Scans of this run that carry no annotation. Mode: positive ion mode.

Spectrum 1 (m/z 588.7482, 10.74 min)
| m/z | rel. int. |
|---|---|
| 117.0895 | 46 |
| 175.1327 | 44 |
| 186.1234 | 27 |
| 331.2066 | 29 |
| 380.2470 | 30 |
| 389.2528 | 73 |
| 409.2691 | 57 |
| 438.2935 | 47 |
| 447.2946 | 100 |
| 467.3101 | 29 |
| 505.3340 | 54 |
| 558.0211 | 31 |
| 563.3754 | 66 |
| 564.3773 | 28 |

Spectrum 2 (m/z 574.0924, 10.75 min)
| m/z | rel. int. |
|---|---|
| 87.0440 | 50 |
| 99.0806 | 33 |
| 108.0855 | 100 |
| 115.0752 | 38 |
| 117.0912 | 80 |
| 137.1062 | 34 |
| 157.1219 | 58 |
| 166.1275 | 42 |
| 175.1328 | 70 |
| 233.1746 | 47 |
| 389.2504 | 67 |
| 447.2946 | 65 |
| 505.3351 | 66 |
| 563.3795 | 44 |

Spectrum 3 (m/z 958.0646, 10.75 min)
| m/z | rel. int. |
|---|---|
| 873.6028 | 100 |
| 874.1075 | 89 |
| 874.6077 | 51 |
| 875.1099 | 24 |
| 875.6163 | 7 |

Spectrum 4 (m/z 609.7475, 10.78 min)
| m/z | rel. int. |
|---|---|
| 117.0909 | 2 |
| 331.2075 | 2 |
| 351.2271 | 4 |
| 371.2376 | 2 |
| 380.2509 | 3 |
| 389.2546 | 6 |
| 409.2708 | 5 |
| 438.2890 | 5 |
| 447.3004 | 5 |
| 467.3147 | 3 |
| 467.8141 | 3 |
| 505.3373 | 5 |
| 563.3739 | 3 |
| 609.7482 | 100 |

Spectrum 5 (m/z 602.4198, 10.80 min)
| m/z | rel. int. |
|---|---|
| 117.0908 | 57 |
| 175.1313 | 28 |
| 186.1237 | 36 |
| 351.2240 | 29 |
| 380.2452 | 45 |
| 389.2524 | 77 |
| 409.2676 | 52 |
| 438.2885 | 61 |
| 438.7886 | 30 |
| 447.2934 | 100 |
| 467.3124 | 44 |
| 467.8120 | 35 |
| 505.3354 | 71 |
| 563.3734 | 60 |

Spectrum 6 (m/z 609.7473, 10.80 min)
| m/z | rel. int. |
|---|---|
| 117.0908 | 3 |
| 175.1328 | 2 |
| 331.2105 | 2 |
| 371.2389 | 2 |
| 380.7438 | 2 |
| 389.2522 | 5 |
| 409.2673 | 4 |
| 438.2884 | 3 |
| 447.2915 | 5 |
| 448.2995 | 2 |
| 467.3105 | 3 |
| 505.3360 | 4 |
| 563.3728 | 4 |
| 609.7477 | 100 |

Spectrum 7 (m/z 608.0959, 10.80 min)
| m/z | rel. int. |
|---|---|
| 117.0917 | 50 |
| 331.2117 | 28 |
| 351.2247 | 27 |
| 380.2453 | 35 |
| 389.2502 | 81 |
| 409.2684 | 37 |
| 409.7670 | 33 |
| 438.2881 | 56 |
| 447.2932 | 100 |
| 467.3085 | 48 |
| 496.3291 | 38 |
| 496.8252 | 32 |
| 505.3345 | 81 |
| 563.3799 | 83 |

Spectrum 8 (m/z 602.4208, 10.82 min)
| m/z | rel. int. |
|---|---|
| 117.0905 | 40 |
| 175.1328 | 35 |
| 313.1997 | 35 |
| 380.2473 | 58 |
| 389.2517 | 76 |
| 409.2675 | 54 |
| 438.2898 | 70 |
| 438.7886 | 28 |
| 447.2933 | 100 |
| 467.3090 | 44 |
| 467.8094 | 28 |
| 496.3314 | 30 |
| 505.3347 | 76 |
| 563.3772 | 60 |

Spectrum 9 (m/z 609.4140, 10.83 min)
| m/z | rel. int. |
|---|---|
| 117.0906 | 2 |
| 175.1328 | 2 |
| 331.2110 | 2 |
| 380.2473 | 2 |
| 389.2509 | 5 |
| 409.2677 | 3 |
| 438.2910 | 3 |
| 438.7914 | 2 |
| 447.2939 | 6 |
| 467.3084 | 3 |
| 496.3298 | 2 |
| 505.3349 | 4 |
| 563.3762 | 4 |
| 609.4128 | 100 |

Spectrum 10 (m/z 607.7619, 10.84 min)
| m/z | rel. int. |
|---|---|
| 117.0904 | 42 |
| 175.1324 | 32 |
| 313.1995 | 36 |
| 351.2252 | 28 |
| 380.2472 | 39 |
| 389.2515 | 82 |
| 409.2678 | 69 |
| 438.2893 | 49 |
| 447.2937 | 100 |
| 467.3112 | 49 |
| 467.8133 | 30 |
| 496.3290 | 31 |
| 505.3349 | 76 |
| 563.3779 | 85 |

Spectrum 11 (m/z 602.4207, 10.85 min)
| m/z | rel. int. |
|---|---|
| 117.0912 | 51 |
| 175.1328 | 36 |
| 313.1999 | 31 |
| 371.2407 | 31 |
| 380.2463 | 57 |
| 389.2518 | 81 |
| 409.2670 | 73 |
| 438.2887 | 62 |
| 438.7891 | 34 |
| 447.2943 | 100 |
| 467.3101 | 48 |
| 496.3290 | 35 |
| 505.3349 | 80 |
| 563.3788 | 57 |

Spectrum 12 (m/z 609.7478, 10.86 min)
| m/z | rel. int. |
|---|---|
| 117.0907 | 1 |
| 186.1250 | 2 |
| 313.1989 | 2 |
| 380.2467 | 2 |
| 389.2520 | 4 |
| 409.2676 | 3 |
| 438.2872 | 3 |
| 447.2933 | 4 |
| 467.3085 | 2 |
| 496.3286 | 2 |
| 505.3343 | 4 |
| 506.3383 | 2 |
| 563.3758 | 4 |
| 609.7473 | 100 |

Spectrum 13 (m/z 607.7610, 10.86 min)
| m/z | rel. int. |
|---|---|
| 117.0908 | 45 |
| 175.1332 | 31 |
| 331.2102 | 28 |
| 351.2255 | 37 |
| 371.2416 | 28 |
| 380.2458 | 58 |
| 389.2518 | 65 |
| 409.2670 | 63 |
| 438.2890 | 53 |
| 447.2931 | 100 |
| 467.3083 | 50 |
| 496.3276 | 35 |
| 505.3341 | 90 |
| 563.3778 | 85 |

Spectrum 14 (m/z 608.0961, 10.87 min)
| m/z | rel. int. |
|---|---|
| 117.0911 | 35 |
| 175.1336 | 30 |
| 313.1998 | 28 |
| 331.2096 | 30 |
| 380.2464 | 44 |
| 389.2512 | 67 |
| 409.2674 | 52 |
| 409.7698 | 29 |
| 438.2894 | 52 |
| 447.2942 | 100 |
| 467.3092 | 43 |
| 496.3308 | 28 |
| 505.3345 | 78 |
| 563.3787 | 84 |

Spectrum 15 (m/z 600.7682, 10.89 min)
| m/z | rel. int. |
|---|---|
| 117.0909 | 46 |
| 175.1333 | 29 |
| 371.2419 | 29 |
| 380.2461 | 57 |
| 389.2514 | 78 |
| 409.2669 | 71 |
| 409.7697 | 31 |
| 438.2893 | 64 |
| 438.7898 | 32 |
| 447.2937 | 100 |
| 467.3096 | 50 |
| 496.3303 | 36 |
| 505.3361 | 71 |
| 563.3789 | 51 |

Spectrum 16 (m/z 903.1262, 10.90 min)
| m/z | rel. int. |
|---|---|
| 117.0909 | 3 |
| 175.1329 | 2 |
| 186.1241 | 3 |
| 389.2524 | 3 |
| 447.2942 | 5 |
| 505.3353 | 5 |
| 563.3781 | 5 |
| 621.4197 | 5 |
| 679.4615 | 5 |
| 680.4647 | 2 |
| 737.5030 | 5 |
| 795.5460 | 4 |
| 853.5865 | 3 |
| 903.1261 | 100 |

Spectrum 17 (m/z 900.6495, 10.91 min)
| m/z | rel. int. |
|---|---|
| 117.0911 | 64 |
| 157.1039 | 39 |
| 175.1333 | 60 |
| 186.1244 | 52 |
| 233.1754 | 44 |
| 389.2531 | 60 |
| 447.2946 | 78 |
| 505.3357 | 80 |
| 563.3770 | 92 |
| 621.4189 | 97 |
| 679.4621 | 100 |
| 737.5046 | 86 |
| 795.5439 | 67 |
| 853.5861 | 52 |

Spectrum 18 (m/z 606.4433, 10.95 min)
| m/z | rel. int. |
|---|---|
| 117.0911 | 37 |
| 313.1979 | 33 |
| 371.2406 | 37 |
| 380.2461 | 47 |
| 389.2513 | 76 |
| 409.2679 | 63 |
| 409.7702 | 39 |
| 438.2889 | 53 |
| 447.2943 | 100 |
| 448.2971 | 30 |
| 467.3104 | 50 |
| 496.3300 | 35 |
| 505.3359 | 87 |
| 563.3774 | 78 |

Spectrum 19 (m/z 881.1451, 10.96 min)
| m/z | rel. int. |
|---|---|
| 87.0447 | 23 |
| 99.0803 | 23 |
| 101.0962 | 13 |
| 108.0859 | 84 |
| 115.0750 | 50 |
| 117.0907 | 100 |
| 137.1061 | 31 |
| 157.1221 | 36 |
| 166.1287 | 22 |
| 175.1336 | 79 |
| 195.1473 | 9 |
| 233.1746 | 42 |
| 291.2172 | 14 |
| 367.2680 | 10 |

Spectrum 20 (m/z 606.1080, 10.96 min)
| m/z | rel. int. |
|---|---|
| 117.0909 | 55 |
| 331.2103 | 36 |
| 351.2267 | 34 |
| 380.2472 | 65 |
| 389.2518 | 85 |
| 409.2683 | 66 |
| 438.2883 | 53 |
| 438.7900 | 44 |
| 447.2933 | 100 |
| 467.3095 | 51 |
| 467.8111 | 37 |
| 496.3283 | 38 |
| 505.3361 | 89 |
| 563.3753 | 68 |

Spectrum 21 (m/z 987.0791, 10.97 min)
| m/z | rel. int. |
|---|---|
| 902.6242 | 100 |
| 903.1263 | 92 |
| 903.6268 | 57 |
| 904.1294 | 22 |
| 904.6265 | 8 |

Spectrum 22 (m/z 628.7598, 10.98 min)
| m/z | rel. int. |
|---|---|
| 117.0901 | 4 |
| 175.1309 | 2 |
| 380.2473 | 4 |
| 389.2527 | 4 |
| 409.2700 | 5 |
| 438.2901 | 3 |
| 438.7903 | 3 |
| 447.2954 | 4 |
| 467.3117 | 3 |
| 467.8101 | 2 |
| 505.3352 | 6 |
| 563.3809 | 4 |
| 621.4170 | 6 |
| 628.7608 | 100 |

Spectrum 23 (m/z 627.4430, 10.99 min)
| m/z | rel. int. |
|---|---|
| 117.0893 | 14 |
| 175.1343 | 12 |
| 380.2462 | 14 |
| 389.2520 | 18 |
| 409.2690 | 21 |
| 438.2916 | 22 |
| 447.2936 | 36 |
| 467.3097 | 15 |
| 496.3302 | 12 |
| 505.3367 | 22 |
| 563.3779 | 18 |
| 621.4187 | 27 |
| 624.0320 | 100 |
| 625.0378 | 21 |

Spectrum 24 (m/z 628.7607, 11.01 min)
| m/z | rel. int. |
|---|---|
| 186.1249 | 2 |
| 380.2455 | 3 |
| 389.2511 | 3 |
| 409.2686 | 3 |
| 438.2879 | 4 |
| 447.2944 | 6 |
| 467.3081 | 4 |
| 496.3291 | 2 |
| 505.3380 | 4 |
| 506.3382 | 2 |
| 525.3494 | 2 |
| 563.3781 | 5 |
| 621.4197 | 5 |
| 628.7602 | 100 |

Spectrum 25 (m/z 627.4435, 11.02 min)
| m/z | rel. int. |
|---|---|
| 186.1238 | 29 |
| 380.2449 | 49 |
| 389.2512 | 85 |
| 409.2675 | 71 |
| 438.2884 | 70 |
| 438.7901 | 29 |
| 447.2943 | 90 |
| 467.3095 | 50 |
| 467.8105 | 30 |
| 496.3303 | 36 |
| 505.3358 | 84 |
| 563.3771 | 67 |
| 621.4189 | 75 |
| 624.0372 | 100 |

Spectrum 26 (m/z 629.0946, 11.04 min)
| m/z | rel. int. |
|---|---|
| 117.0911 | 2 |
| 380.2452 | 3 |
| 389.2508 | 4 |
| 409.2669 | 3 |
| 438.2879 | 4 |
| 447.2943 | 5 |
| 467.3090 | 3 |
| 496.3309 | 2 |
| 505.3354 | 4 |
| 525.3535 | 2 |
| 563.3774 | 4 |
| 621.4210 | 4 |
| 622.4232 | 2 |
| 629.0947 | 100 |

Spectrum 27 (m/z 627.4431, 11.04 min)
| m/z | rel. int. |
|---|---|
| 117.0911 | 45 |
| 380.2460 | 46 |
| 389.2523 | 68 |
| 409.2655 | 59 |
| 409.7686 | 34 |
| 438.2906 | 54 |
| 447.2939 | 100 |
| 467.3107 | 49 |
| 467.8132 | 31 |
| 496.3322 | 41 |
| 505.3365 | 85 |
| 563.3771 | 78 |
| 621.4210 | 72 |
| 624.0339 | 48 |

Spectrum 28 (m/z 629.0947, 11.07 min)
| m/z | rel. int. |
|---|---|
| 117.0906 | 2 |
| 175.1332 | 2 |
| 380.2473 | 3 |
| 389.2518 | 4 |
| 409.2680 | 3 |
| 438.2885 | 3 |
| 438.7898 | 2 |
| 447.2937 | 5 |
| 467.3091 | 3 |
| 496.3288 | 2 |
| 505.3356 | 4 |
| 563.3766 | 4 |
| 621.4189 | 4 |
| 629.0946 | 100 |

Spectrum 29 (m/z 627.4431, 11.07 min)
| m/z | rel. int. |
|---|---|
| 117.0906 | 46 |
| 175.1333 | 30 |
| 380.2463 | 45 |
| 389.2510 | 71 |
| 409.2684 | 55 |
| 438.2882 | 64 |
| 438.7907 | 33 |
| 447.2944 | 100 |
| 467.3090 | 57 |
| 496.3308 | 47 |
| 505.3352 | 82 |
| 525.3500 | 29 |
| 563.3770 | 73 |
| 621.4211 | 85 |

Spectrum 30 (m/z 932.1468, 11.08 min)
| m/z | rel. int. |
|---|---|
| 117.0908 | 3 |
| 175.1330 | 2 |
| 186.1237 | 3 |
| 389.2513 | 3 |
| 447.2936 | 4 |
| 505.3364 | 5 |
| 563.3777 | 5 |
| 621.4205 | 5 |
| 679.4618 | 5 |
| 737.5042 | 5 |
| 795.5465 | 4 |
| 853.5878 | 3 |
| 929.6683 | 3 |
| 932.1471 | 100 |

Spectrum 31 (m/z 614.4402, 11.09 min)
| m/z | rel. int. |
|---|---|
| 87.0444 | 42 |
| 99.0807 | 33 |
| 108.0859 | 100 |
| 115.0749 | 39 |
| 117.0907 | 86 |
| 137.1063 | 44 |
| 157.1219 | 52 |
| 166.1274 | 28 |
| 175.1330 | 70 |
| 233.1744 | 40 |
| 389.2516 | 43 |
| 447.2922 | 63 |
| 505.3355 | 56 |
| 563.3792 | 38 |

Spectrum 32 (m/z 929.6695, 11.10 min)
| m/z | rel. int. |
|---|---|
| 117.0908 | 65 |
| 175.1326 | 59 |
| 186.1240 | 52 |
| 233.1748 | 47 |
| 389.2519 | 49 |
| 447.2942 | 73 |
| 505.3358 | 75 |
| 563.3775 | 85 |
| 621.4205 | 95 |
| 679.4625 | 100 |
| 737.5029 | 100 |
| 795.5467 | 76 |
| 853.5862 | 59 |
| 929.6691 | 45 |

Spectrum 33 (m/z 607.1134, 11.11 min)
| m/z | rel. int. |
|---|---|
| 59.0515 | 11 |
| 79.0656 | 12 |
| 87.0441 | 36 |
| 99.0804 | 36 |
| 108.0857 | 34 |
| 115.0744 | 55 |
| 117.0908 | 100 |
| 118.0908 | 10 |
| 137.1051 | 8 |
| 157.1218 | 35 |
| 166.1271 | 8 |
| 175.1332 | 65 |
| 233.1747 | 21 |
| 367.2705 | 9 |

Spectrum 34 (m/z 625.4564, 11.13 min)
| m/z | rel. int. |
|---|---|
| 380.2467 | 9 |
| 389.2520 | 14 |
| 409.2679 | 12 |
| 438.2885 | 12 |
| 438.7906 | 7 |
| 447.2936 | 16 |
| 467.3095 | 10 |
| 496.3298 | 7 |
| 505.3358 | 13 |
| 540.0079 | 11 |
| 563.3776 | 12 |
| 621.4203 | 13 |
| 622.0308 | 100 |
| 623.0336 | 25 |

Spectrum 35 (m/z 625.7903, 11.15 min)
| m/z | rel. int. |
|---|---|
| 117.0907 | 29 |
| 380.2461 | 36 |
| 389.2517 | 51 |
| 409.2679 | 49 |
| 438.2887 | 53 |
| 438.7905 | 28 |
| 447.2938 | 73 |
| 467.3098 | 42 |
| 496.3297 | 31 |
| 505.3352 | 60 |
| 563.3777 | 60 |
| 621.4197 | 66 |
| 622.0300 | 62 |
| 623.0327 | 100 |

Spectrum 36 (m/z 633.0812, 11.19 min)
| m/z | rel. int. |
|---|---|
| 629.0955 | 12 |
| 629.4287 | 83 |
| 629.7630 | 100 |
| 630.0984 | 45 |
| 630.4321 | 11 |
| 630.7651 | 3 |

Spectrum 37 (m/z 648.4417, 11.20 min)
| m/z | rel. int. |
|---|---|
| 380.2461 | 3 |
| 389.2497 | 4 |
| 409.2690 | 5 |
| 438.2878 | 4 |
| 438.7943 | 3 |
| 447.2936 | 6 |
| 467.3040 | 4 |
| 496.3278 | 3 |
| 505.3359 | 4 |
| 563.3793 | 4 |
| 621.4184 | 5 |
| 628.7565 | 3 |
| 629.0947 | 5 |
| 648.4417 | 100 |

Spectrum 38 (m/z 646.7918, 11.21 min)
| m/z | rel. int. |
|---|---|
| 117.0917 | 39 |
| 175.1335 | 32 |
| 380.2457 | 56 |
| 389.2478 | 50 |
| 409.2678 | 56 |
| 438.2888 | 48 |
| 447.2930 | 100 |
| 467.3103 | 48 |
| 467.8097 | 32 |
| 505.3365 | 67 |
| 563.3783 | 63 |
| 621.4236 | 63 |
| 628.7606 | 42 |
| 629.0918 | 35 |

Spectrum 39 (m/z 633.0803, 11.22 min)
| m/z | rel. int. |
|---|---|
| 108.0845 | 5 |
| 117.0895 | 6 |
| 157.1221 | 4 |
| 175.1333 | 4 |
| 447.2919 | 4 |
| 505.3343 | 4 |
| 621.4224 | 3 |
| 629.0919 | 13 |
| 629.4296 | 92 |
| 629.7641 | 100 |
| 630.0972 | 42 |
| 630.4357 | 17 |
| 630.7626 | 5 |

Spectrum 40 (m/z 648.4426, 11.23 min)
| m/z | rel. int. |
|---|---|
| 380.2458 | 4 |
| 389.2512 | 3 |
| 409.2648 | 3 |
| 409.7690 | 2 |
| 438.2885 | 4 |
| 447.2927 | 5 |
| 467.3098 | 4 |
| 467.8098 | 2 |
| 496.3299 | 3 |
| 505.3353 | 5 |
| 525.3535 | 2 |
| 563.3751 | 4 |
| 621.4205 | 4 |
| 648.4418 | 100 |

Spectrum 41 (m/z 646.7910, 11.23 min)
| m/z | rel. int. |
|---|---|
| 117.0906 | 36 |
| 351.2249 | 35 |
| 380.2446 | 57 |
| 389.2525 | 66 |
| 409.2671 | 70 |
| 409.7693 | 36 |
| 438.2888 | 74 |
| 438.7902 | 41 |
| 447.2953 | 100 |
| 467.3095 | 73 |
| 496.3314 | 60 |
| 505.3364 | 74 |
| 563.3770 | 88 |
| 621.4188 | 82 |

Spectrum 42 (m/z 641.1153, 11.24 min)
| m/z | rel. int. |
|---|---|
| 117.0912 | 64 |
| 175.1324 | 46 |
| 351.2258 | 42 |
| 371.2425 | 39 |
| 380.2464 | 76 |
| 389.2518 | 81 |
| 409.2668 | 94 |
| 438.2864 | 84 |
| 447.2927 | 100 |
| 467.3054 | 70 |
| 496.3317 | 53 |
| 505.3355 | 91 |
| 563.3770 | 75 |
| 621.4170 | 60 |

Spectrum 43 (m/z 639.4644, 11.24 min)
| m/z | rel. int. |
|---|---|
| 117.0911 | 65 |
| 175.1333 | 47 |
| 351.2238 | 52 |
| 380.2476 | 80 |
| 389.2503 | 85 |
| 409.2680 | 71 |
| 409.7690 | 46 |
| 438.2885 | 86 |
| 447.2927 | 100 |
| 467.3091 | 85 |
| 496.3309 | 53 |
| 505.3361 | 69 |
| 563.3779 | 55 |
| 621.4231 | 52 |

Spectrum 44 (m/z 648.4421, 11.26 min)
| m/z | rel. int. |
|---|---|
| 117.0907 | 2 |
| 380.2460 | 3 |
| 389.2519 | 4 |
| 409.2686 | 4 |
| 438.2881 | 4 |
| 447.2943 | 5 |
| 467.3092 | 4 |
| 467.8095 | 2 |
| 496.3305 | 3 |
| 505.3352 | 4 |
| 525.3512 | 2 |
| 563.3782 | 3 |
| 621.4202 | 4 |
| 648.4420 | 100 |

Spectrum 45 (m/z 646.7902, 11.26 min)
| m/z | rel. int. |
|---|---|
| 117.0916 | 38 |
| 351.2270 | 38 |
| 380.2461 | 64 |
| 389.2517 | 81 |
| 409.2659 | 75 |
| 438.2877 | 76 |
| 438.7898 | 40 |
| 447.2953 | 100 |
| 467.3083 | 75 |
| 496.3306 | 53 |
| 505.3358 | 87 |
| 525.3514 | 41 |
| 563.3785 | 71 |
| 621.4196 | 81 |

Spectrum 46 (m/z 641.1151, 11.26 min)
| m/z | rel. int. |
|---|---|
| 117.0913 | 64 |
| 175.1322 | 38 |
| 380.2474 | 65 |
| 389.2518 | 80 |
| 409.2679 | 71 |
| 409.7679 | 38 |
| 438.2880 | 83 |
| 438.7886 | 38 |
| 447.2939 | 100 |
| 467.3090 | 72 |
| 496.3311 | 52 |
| 505.3345 | 74 |
| 563.3775 | 53 |
| 621.4178 | 53 |

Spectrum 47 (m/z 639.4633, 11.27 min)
| m/z | rel. int. |
|---|---|
| 117.0909 | 58 |
| 351.2266 | 47 |
| 380.2457 | 87 |
| 389.2515 | 84 |
| 409.2664 | 92 |
| 409.7682 | 49 |
| 438.2887 | 100 |
| 438.7897 | 46 |
| 447.2939 | 98 |
| 467.3085 | 95 |
| 496.3306 | 79 |
| 505.3360 | 77 |
| 563.3783 | 65 |
| 621.4191 | 48 |

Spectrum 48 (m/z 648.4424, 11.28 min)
| m/z | rel. int. |
|---|---|
| 117.0906 | 2 |
| 380.2466 | 2 |
| 389.2519 | 3 |
| 409.2667 | 4 |
| 438.2887 | 4 |
| 438.7903 | 2 |
| 447.2939 | 4 |
| 467.3097 | 3 |
| 496.3297 | 2 |
| 505.3363 | 3 |
| 525.3497 | 2 |
| 563.3776 | 3 |
| 621.4199 | 4 |
| 648.4423 | 100 |

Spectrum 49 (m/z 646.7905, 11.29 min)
| m/z | rel. int. |
|---|---|
| 117.0909 | 43 |
| 186.1242 | 34 |
| 380.2460 | 55 |
| 389.2525 | 71 |
| 409.2666 | 75 |
| 438.2881 | 75 |
| 438.7909 | 35 |
| 447.2938 | 100 |
| 467.3104 | 64 |
| 496.3307 | 55 |
| 505.3362 | 81 |
| 525.3521 | 33 |
| 563.3773 | 78 |
| 621.4196 | 83 |

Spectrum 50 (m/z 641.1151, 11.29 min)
| m/z | rel. int. |
|---|---|
| 117.0905 | 49 |
| 175.1331 | 45 |
| 351.2256 | 36 |
| 380.2463 | 61 |
| 389.2515 | 75 |
| 409.2677 | 79 |
| 438.2890 | 82 |
| 447.2942 | 100 |
| 467.3102 | 66 |
| 496.3325 | 47 |
| 505.3353 | 75 |
| 525.3520 | 35 |
| 563.3780 | 64 |
| 621.4187 | 50 |

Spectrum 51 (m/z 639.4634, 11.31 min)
| m/z | rel. int. |
|---|---|
| 117.0910 | 53 |
| 175.1323 | 41 |
| 351.2254 | 41 |
| 380.2473 | 74 |
| 389.2519 | 81 |
| 409.2682 | 93 |
| 409.7700 | 46 |
| 438.2896 | 100 |
| 447.2933 | 99 |
| 467.3101 | 73 |
| 496.3315 | 53 |
| 505.3357 | 72 |
| 563.3809 | 50 |
| 621.4213 | 48 |

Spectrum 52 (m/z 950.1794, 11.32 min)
| m/z | rel. int. |
|---|---|
| 117.0910 | 100 |
| 157.1210 | 44 |
| 175.1328 | 85 |
| 186.1237 | 60 |
| 233.1750 | 57 |
| 389.2519 | 52 |
| 447.2946 | 61 |
| 505.3361 | 64 |
| 563.3778 | 61 |
| 621.4204 | 65 |
| 679.4626 | 70 |
| 737.5032 | 62 |
| 795.5468 | 62 |
| 853.5873 | 46 |

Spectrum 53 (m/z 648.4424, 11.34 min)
| m/z | rel. int. |
|---|---|
| 117.0909 | 2 |
| 380.2467 | 2 |
| 389.2520 | 3 |
| 409.2677 | 3 |
| 438.2882 | 3 |
| 438.7902 | 1 |
| 447.2940 | 4 |
| 467.3092 | 3 |
| 496.3312 | 2 |
| 505.3362 | 3 |
| 525.3519 | 2 |
| 563.3785 | 3 |
| 621.4196 | 3 |
| 648.4425 | 100 |

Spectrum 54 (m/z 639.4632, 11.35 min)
| m/z | rel. int. |
|---|---|
| 117.0910 | 50 |
| 175.1328 | 41 |
| 380.2473 | 75 |
| 389.2520 | 77 |
| 409.2679 | 98 |
| 438.2883 | 96 |
| 438.7907 | 47 |
| 447.2942 | 100 |
| 467.3106 | 82 |
| 467.8118 | 42 |
| 496.3316 | 59 |
| 505.3364 | 73 |
| 563.3765 | 52 |
| 621.4200 | 47 |

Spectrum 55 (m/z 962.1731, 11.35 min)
| m/z | rel. int. |
|---|---|
| 621.4188 | 3 |
| 679.4626 | 3 |
| 737.5039 | 3 |
| 960.6672 | 100 |
| 962.1719 | 24 |

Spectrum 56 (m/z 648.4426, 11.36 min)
| m/z | rel. int. |
|---|---|
| 117.0910 | 1 |
| 380.2467 | 2 |
| 389.2520 | 3 |
| 409.2679 | 3 |
| 438.2895 | 3 |
| 438.7911 | 1 |
| 447.2936 | 4 |
| 467.3105 | 3 |
| 496.3315 | 2 |
| 505.3357 | 3 |
| 525.3516 | 1 |
| 563.3779 | 3 |
| 621.4199 | 3 |
| 648.4427 | 100 |

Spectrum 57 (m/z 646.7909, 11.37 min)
| m/z | rel. int. |
|---|---|
| 117.0909 | 43 |
| 380.2462 | 58 |
| 389.2523 | 74 |
| 409.2675 | 73 |
| 438.2887 | 78 |
| 438.7917 | 40 |
| 447.2940 | 100 |
| 467.3095 | 70 |
| 467.8111 | 35 |
| 496.3314 | 57 |
| 505.3361 | 88 |
| 525.3524 | 40 |
| 563.3780 | 87 |
| 621.4199 | 94 |

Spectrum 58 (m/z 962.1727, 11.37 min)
| m/z | rel. int. |
|---|---|
| 679.4620 | 3 |
| 737.5037 | 4 |
| 960.6676 | 100 |
| 962.1725 | 24 |

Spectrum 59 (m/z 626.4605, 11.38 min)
| m/z | rel. int. |
|---|---|
| 87.0446 | 6 |
| 99.0803 | 5 |
| 108.0866 | 4 |
| 115.0754 | 5 |
| 117.0905 | 16 |
| 157.1210 | 4 |
| 175.1323 | 8 |
| 541.0150 | 11 |
| 559.0148 | 4 |
| 623.0339 | 100 |
| 624.0330 | 24 |

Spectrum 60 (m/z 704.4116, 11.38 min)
| m/z | rel. int. |
|---|---|
| 648.1075 | 88 |
| 648.4426 | 100 |
| 648.7780 | 55 |
| 649.1109 | 21 |
| 649.4459 | 8 |

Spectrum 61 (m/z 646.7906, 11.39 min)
| m/z | rel. int. |
|---|---|
| 117.0909 | 41 |
| 380.2465 | 48 |
| 389.2515 | 73 |
| 409.2675 | 65 |
| 438.2885 | 74 |
| 438.7901 | 35 |
| 447.2939 | 100 |
| 467.3094 | 65 |
| 467.8116 | 36 |
| 496.3312 | 50 |
| 505.3350 | 85 |
| 525.3506 | 37 |
| 563.3773 | 77 |
| 621.4199 | 88 |

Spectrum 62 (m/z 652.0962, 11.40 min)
| m/z | rel. int. |
|---|---|
| 648.1080 | 7 |
| 648.4430 | 81 |
| 648.7770 | 100 |
| 649.1115 | 62 |
| 649.4459 | 22 |
| 649.7814 | 7 |

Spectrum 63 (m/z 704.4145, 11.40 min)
| m/z | rel. int. |
|---|---|
| 648.1082 | 96 |
| 648.4421 | 100 |
| 648.7760 | 61 |
| 649.1108 | 28 |
| 649.4446 | 8 |

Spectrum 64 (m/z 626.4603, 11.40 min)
| m/z | rel. int. |
|---|---|
| 87.0448 | 4 |
| 99.0806 | 4 |
| 108.0884 | 3 |
| 115.0743 | 7 |
| 117.0915 | 7 |
| 175.1345 | 8 |
| 478.9938 | 4 |
| 541.0111 | 8 |
| 542.0143 | 3 |
| 559.0200 | 4 |
| 622.0245 | 3 |
| 623.0349 | 100 |
| 624.0359 | 23 |

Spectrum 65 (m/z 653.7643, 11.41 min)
| m/z | rel. int. |
|---|---|
| 174.0738 | 50 |
| 209.0307 | 38 |
| 247.0485 | 42 |
| 249.0616 | 70 |
| 261.1361 | 39 |
| 365.1532 | 40 |
| 447.2940 | 58 |
| 505.3333 | 68 |
| 563.3797 | 66 |
| 597.3144 | 38 |
| 621.4174 | 76 |
| 650.1163 | 56 |
| 650.4368 | 49 |
| 653.7659 | 100 |

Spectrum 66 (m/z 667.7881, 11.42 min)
| m/z | rel. int. |
|---|---|
| 380.2458 | 4 |
| 389.2542 | 4 |
| 409.2694 | 6 |
| 438.2874 | 5 |
| 447.2951 | 6 |
| 505.3338 | 5 |
| 525.3491 | 4 |
| 563.3759 | 5 |
| 621.4213 | 6 |
| 648.1086 | 40 |
| 648.4419 | 39 |
| 648.7769 | 21 |
| 649.1101 | 10 |
| 667.7891 | 100 |

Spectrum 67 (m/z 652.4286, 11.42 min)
| m/z | rel. int. |
|---|---|
| 648.4422 | 11 |
| 648.7766 | 78 |
| 649.1106 | 100 |
| 649.4446 | 52 |
| 649.7793 | 15 |
| 650.1136 | 4 |

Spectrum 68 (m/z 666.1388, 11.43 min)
| m/z | rel. int. |
|---|---|
| 313.1985 | 15 |
| 380.2451 | 23 |
| 389.2529 | 23 |
| 409.2684 | 26 |
| 438.2893 | 36 |
| 447.2921 | 35 |
| 467.3095 | 19 |
| 496.3329 | 19 |
| 505.3390 | 30 |
| 563.3776 | 19 |
| 621.4196 | 25 |
| 648.1085 | 100 |
| 648.4406 | 80 |
| 648.7790 | 48 |

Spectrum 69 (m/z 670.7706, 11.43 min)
| m/z | rel. int. |
|---|---|
| 648.1074 | 26 |
| 648.4429 | 30 |
| 648.7778 | 14 |
| 649.1116 | 8 |
| 667.4549 | 71 |
| 667.7903 | 100 |
| 668.1251 | 61 |
| 668.4599 | 29 |
| 668.7960 | 12 |
| 669.1240 | 3 |

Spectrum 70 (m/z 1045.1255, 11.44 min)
| m/z | rel. int. |
|---|---|
| 307.2651 | 5 |
| 960.6672 | 86 |
| 961.1702 | 100 |
| 961.6718 | 60 |
| 962.1740 | 29 |
| 962.6739 | 9 |

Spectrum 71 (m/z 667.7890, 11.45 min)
| m/z | rel. int. |
|---|---|
| 380.2469 | 4 |
| 389.2502 | 4 |
| 409.2672 | 5 |
| 438.2882 | 4 |
| 447.2938 | 6 |
| 467.3100 | 5 |
| 496.3306 | 3 |
| 505.3345 | 4 |
| 563.3741 | 4 |
| 621.4164 | 4 |
| 648.1080 | 10 |
| 648.4447 | 10 |
| 648.7769 | 5 |
| 667.7896 | 100 |

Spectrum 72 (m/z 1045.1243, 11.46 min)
| m/z | rel. int. |
|---|---|
| 307.2641 | 9 |
| 308.2651 | 4 |
| 960.6682 | 85 |
| 961.1683 | 100 |
| 961.6693 | 58 |
| 962.1724 | 25 |
| 962.6755 | 8 |

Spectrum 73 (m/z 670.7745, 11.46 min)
| m/z | rel. int. |
|---|---|
| 648.1104 | 5 |
| 648.4443 | 6 |
| 648.7759 | 3 |
| 667.4551 | 65 |
| 667.7896 | 100 |
| 668.1240 | 58 |
| 668.4590 | 30 |
| 668.7922 | 10 |
| 669.1252 | 4 |

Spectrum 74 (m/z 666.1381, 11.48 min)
| m/z | rel. int. |
|---|---|
| 351.2255 | 40 |
| 380.2466 | 57 |
| 389.2520 | 74 |
| 409.2681 | 82 |
| 409.7682 | 45 |
| 438.2884 | 95 |
| 447.2939 | 100 |
| 467.3104 | 85 |
| 467.8101 | 43 |
| 496.3318 | 59 |
| 505.3357 | 80 |
| 525.3521 | 57 |
| 563.3794 | 81 |
| 621.4211 | 81 |

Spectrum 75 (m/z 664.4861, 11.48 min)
| m/z | rel. int. |
|---|---|
| 117.0913 | 40 |
| 380.2460 | 63 |
| 389.2513 | 67 |
| 409.2675 | 78 |
| 409.7697 | 45 |
| 438.2888 | 70 |
| 447.2941 | 100 |
| 467.3099 | 71 |
| 467.8112 | 43 |
| 496.3298 | 60 |
| 505.3359 | 75 |
| 525.3516 | 43 |
| 563.3784 | 75 |
| 621.4209 | 70 |

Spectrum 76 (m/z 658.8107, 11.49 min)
| m/z | rel. int. |
|---|---|
| 117.0910 | 58 |
| 175.1333 | 46 |
| 380.2457 | 64 |
| 389.2519 | 56 |
| 409.2688 | 83 |
| 409.7696 | 34 |
| 438.2879 | 74 |
| 438.7915 | 41 |
| 447.2943 | 100 |
| 467.3094 | 69 |
| 467.8098 | 47 |
| 496.3302 | 50 |
| 505.3377 | 60 |
| 563.3768 | 47 |

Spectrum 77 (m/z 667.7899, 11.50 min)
| m/z | rel. int. |
|---|---|
| 117.0909 | 2 |
| 380.2470 | 3 |
| 389.2522 | 3 |
| 409.2675 | 4 |
| 409.7716 | 2 |
| 438.2881 | 4 |
| 447.2930 | 4 |
| 467.3096 | 4 |
| 496.3309 | 4 |
| 505.3357 | 3 |
| 525.3509 | 2 |
| 563.3777 | 3 |
| 621.4188 | 4 |
| 667.7897 | 100 |

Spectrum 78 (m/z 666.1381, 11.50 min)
| m/z | rel. int. |
|---|---|
| 117.0908 | 49 |
| 380.2471 | 62 |
| 389.2529 | 76 |
| 409.2684 | 88 |
| 438.2890 | 92 |
| 438.7886 | 45 |
| 447.2942 | 100 |
| 467.3098 | 83 |
| 467.8114 | 48 |
| 496.3303 | 74 |
| 505.3363 | 89 |
| 525.3514 | 49 |
| 563.3790 | 80 |
| 621.4197 | 83 |

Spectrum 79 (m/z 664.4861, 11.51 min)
| m/z | rel. int. |
|---|---|
| 117.0909 | 44 |
| 380.2458 | 60 |
| 389.2527 | 75 |
| 409.2680 | 91 |
| 438.2888 | 87 |
| 438.7905 | 48 |
| 447.2943 | 100 |
| 467.3094 | 84 |
| 467.8124 | 46 |
| 496.3315 | 62 |
| 505.3350 | 88 |
| 525.3511 | 44 |
| 563.3781 | 78 |
| 621.4192 | 78 |

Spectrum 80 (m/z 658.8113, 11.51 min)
| m/z | rel. int. |
|---|---|
| 117.0908 | 46 |
| 380.2451 | 55 |
| 389.2523 | 57 |
| 409.2674 | 100 |
| 409.7687 | 38 |
| 438.2888 | 88 |
| 438.7913 | 41 |
| 447.2930 | 84 |
| 467.3109 | 72 |
| 496.3306 | 58 |
| 505.3358 | 62 |
| 525.3497 | 43 |
| 563.3779 | 45 |
| 621.4193 | 38 |

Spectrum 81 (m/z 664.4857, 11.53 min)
| m/z | rel. int. |
|---|---|
| 117.0913 | 43 |
| 380.2467 | 65 |
| 389.2524 | 72 |
| 409.2681 | 87 |
| 438.2889 | 87 |
| 438.7905 | 52 |
| 447.2945 | 100 |
| 467.3095 | 94 |
| 467.8123 | 45 |
| 496.3304 | 69 |
| 505.3363 | 85 |
| 525.3509 | 51 |
| 563.3773 | 79 |
| 621.4216 | 78 |

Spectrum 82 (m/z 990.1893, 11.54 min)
| m/z | rel. int. |
|---|---|
| 117.0913 | 3 |
| 186.1233 | 3 |
| 447.2943 | 3 |
| 505.3360 | 3 |
| 563.3770 | 4 |
| 621.4212 | 4 |
| 679.4628 | 5 |
| 737.5037 | 5 |
| 795.5461 | 5 |
| 853.5855 | 4 |
| 911.6292 | 3 |
| 987.7109 | 4 |
| 988.2177 | 3 |
| 990.1894 | 100 |

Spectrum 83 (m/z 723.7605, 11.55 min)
| m/z | rel. int. |
|---|---|
| 667.4553 | 99 |
| 667.7896 | 100 |
| 668.1236 | 69 |
| 668.4577 | 31 |
| 668.7927 | 12 |
| 669.1293 | 4 |

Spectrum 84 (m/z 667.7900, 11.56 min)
| m/z | rel. int. |
|---|---|
| 117.0911 | 2 |
| 380.2466 | 2 |
| 389.2525 | 2 |
| 409.2673 | 3 |
| 438.2890 | 3 |
| 438.7906 | 2 |
| 447.2942 | 3 |
| 467.3095 | 3 |
| 496.3307 | 2 |
| 505.3358 | 3 |
| 525.3503 | 2 |
| 563.3773 | 3 |
| 621.4199 | 3 |
| 667.7898 | 100 |

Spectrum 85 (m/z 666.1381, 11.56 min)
| m/z | rel. int. |
|---|---|
| 117.0909 | 47 |
| 380.2469 | 65 |
| 389.2524 | 71 |
| 409.2683 | 83 |
| 438.2890 | 89 |
| 438.7914 | 40 |
| 447.2943 | 100 |
| 467.3098 | 75 |
| 467.8115 | 46 |
| 496.3301 | 66 |
| 505.3361 | 83 |
| 525.3516 | 47 |
| 563.3779 | 84 |
| 621.4204 | 89 |

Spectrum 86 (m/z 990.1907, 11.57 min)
| m/z | rel. int. |
|---|---|
| 186.1242 | 2 |
| 389.2513 | 2 |
| 447.2944 | 3 |
| 505.3362 | 3 |
| 563.3779 | 4 |
| 621.4213 | 4 |
| 679.4633 | 5 |
| 737.5046 | 5 |
| 795.5470 | 4 |
| 853.5884 | 3 |
| 911.6268 | 2 |
| 987.2141 | 2 |
| 987.7109 | 3 |
| 990.1895 | 100 |

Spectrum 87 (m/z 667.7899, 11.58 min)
| m/z | rel. int. |
|---|---|
| 117.0911 | 1 |
| 380.2468 | 2 |
| 389.2524 | 2 |
| 409.2681 | 3 |
| 438.2887 | 3 |
| 447.2944 | 3 |
| 467.3093 | 3 |
| 467.8106 | 1 |
| 496.3309 | 3 |
| 505.3366 | 3 |
| 525.3518 | 2 |
| 563.3774 | 3 |
| 621.4199 | 3 |
| 667.7898 | 100 |

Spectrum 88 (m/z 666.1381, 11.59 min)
| m/z | rel. int. |
|---|---|
| 117.0910 | 44 |
| 380.2464 | 59 |
| 389.2524 | 77 |
| 409.2677 | 90 |
| 438.2892 | 87 |
| 438.7903 | 44 |
| 447.2940 | 100 |
| 467.3094 | 83 |
| 467.8111 | 49 |
| 496.3307 | 69 |
| 505.3364 | 93 |
| 525.3510 | 50 |
| 563.3780 | 83 |
| 621.4209 | 95 |

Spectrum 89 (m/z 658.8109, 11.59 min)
| m/z | rel. int. |
|---|---|
| 117.0908 | 48 |
| 175.1326 | 40 |
| 380.2464 | 67 |
| 389.2527 | 59 |
| 409.2671 | 94 |
| 438.2889 | 100 |
| 438.7910 | 44 |
| 447.2941 | 87 |
| 467.3096 | 91 |
| 467.8112 | 44 |
| 496.3298 | 65 |
| 505.3369 | 64 |
| 525.3500 | 40 |
| 563.3774 | 50 |

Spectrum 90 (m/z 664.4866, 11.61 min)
| m/z | rel. int. |
|---|---|
| 117.0911 | 44 |
| 380.2470 | 61 |
| 389.2521 | 70 |
| 409.2679 | 80 |
| 438.2885 | 96 |
| 438.7910 | 46 |
| 447.2932 | 100 |
| 467.3097 | 82 |
| 467.8116 | 45 |
| 496.3301 | 67 |
| 505.3360 | 85 |
| 525.3513 | 52 |
| 563.3784 | 79 |
| 621.4201 | 92 |

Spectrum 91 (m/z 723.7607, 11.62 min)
| m/z | rel. int. |
|---|---|
| 667.4556 | 98 |
| 667.7899 | 100 |
| 668.1246 | 63 |
| 668.4592 | 27 |
| 668.7922 | 10 |

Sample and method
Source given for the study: food metagenome
MS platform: maXis
Preparation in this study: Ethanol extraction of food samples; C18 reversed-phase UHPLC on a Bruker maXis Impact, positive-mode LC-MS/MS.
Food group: Grain_mixtures_zoo_foods_corn_base
Method: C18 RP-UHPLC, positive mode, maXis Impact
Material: primate browse biscuit 57
Extract: ethanol
Study: GFOP - Food - Plate15 grain
